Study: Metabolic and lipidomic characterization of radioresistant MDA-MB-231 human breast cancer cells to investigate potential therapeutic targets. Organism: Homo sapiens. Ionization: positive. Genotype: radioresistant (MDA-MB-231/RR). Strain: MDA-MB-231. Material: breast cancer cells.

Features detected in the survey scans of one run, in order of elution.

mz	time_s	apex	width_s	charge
896.6	24	2.5e4	6	-
576.5	24	2.4e4	7	-
607.0	24	2.4e4	10	-
774.3	24	2.1e4	5	-
831.6	24	1.9e4	2	-
639.1	24	1.9e4	2	-
1027.1	24	1.7e4	2	-
824.5	24	1.6e4	4	-
537.1	24	1.6e4	6	-
754.5	24	1.5e4	3	-
1042.4	24	1.4e4	4	-
563.7	24	1.4e4	2	-
566.3	24	1.3e4	1	-
645.1	24	1.3e4	1	-
658.7	24	1.3e4	2	-
1062.8	24	1.3e4	1	1
657.1	24	1.2e4	2	-
598.7	24	2.6e4	5	-
626.5	24	2.4e4	6	-
564.1	24	1.9e4	5	-
623.2	24	1.9e4	3	-
585.6	24	1.8e4	1	-
580.0	24	1.8e4	4	-
1168.5	24	1.7e4	1	-
1040.1	24	1.7e4	5	-
1045.5	24	1.6e4	2	-
973.5	24	1.6e4	1	-
640.3	24	1.6e4	6	-
707.6	24	1.5e4	1	1
600.8	24	1.4e4	1	-
946.6	24	1.4e4	1	-
606.2	24	1.4e4	1	-
1073.3	24	1.4e4	3	-
1042.9	24	1.4e4	2	-
909.7	24	1.3e4	1	-
905.1	24	1.2e4	1	-
814.3	24	2.3e4	2	-
784.1	24	2.1e4	3	-
537.4	24	1.8e4	5	-
734.0	24	1.8e4	1	-
597.0	24	1.7e4	9	-
826.8	24	1.7e4	6	-
749.7	24	1.5e4	1	-
1070.1	24	1.5e4	4	-
876.5	24	1.3e4	1	-
631.7	24	1.2e4	2	-
1085.3	24	1.2e4	2	1
622.9	24	2.1e4	9	-
809.7	24	1.9e4	3	-
596.8	24	1.8e4	2	-
522.4	24	1.7e4	2	-
943.8	24	1.7e4	1	-
924.6	24	1.6e4	2	-
840.4	24	1.5e4	1	-
1039.3	24	1.4e4	3	-
791.7	24	1.3e4	2	-
834.9	24	1.8e4	1	-
1043.1	24	1.6e4	2	1
587.1	24	1.5e4	2	-
598.9	24	1.5e4	1	-
583.0	24	1.4e4	4	-
1087.6	24	1.4e4	1	-
1059.2	24	1.3e4	2	-
824.9	25	2.2e4	8	-
795.7	25	2.2e4	12	-
806.2	25	1.9e4	11	-
783.7	25	1.8e4	1	-
774.0	25	1.6e4	1	-
898.1	25	1.5e4	1	-
480.5	25	1.5e4	2	-
1041.6	25	1.4e4	1	-
705.4	25	1.4e4	3	-
829.4	25	1.4e4	1	-
638.7	25	1.3e4	2	-
770.5	25	1.3e4	2	-
837.7	25	1.2e4	1	-
1014.2	25	2.6e4	11	-
721.3	25	2.6e4	16	-
1009.0	25	2.6e4	4	-
591.9	25	2.1e4	10	-
685.1	25	2.1e4	5	-
811.7	25	2.0e4	5	-
826.0	25	2.0e4	4	1
810.8	25	2.0e4	2	-
680.1	25	1.9e4	3	-
630.9	25	1.8e4	11	-
702.5	25	1.8e4	7	-
1073.2	25	1.3e4	1	-
591.2	25	1.2e4	1	-
731.8	25	1.2e4	1	-
590.9	25	2.4e4	8	-
508.5	25	2.1e4	3	-
835.7	25	2.0e4	3	-
671.1	25	1.8e4	3	1
647.2	25	1.5e4	3	-
634.6	25	1.4e4	2	-
1070.9	25	1.3e4	1	-
632.1	25	1.3e4	1	-
897.6	25	1.3e4	4	-
782.7	25	2.6e4	1	-
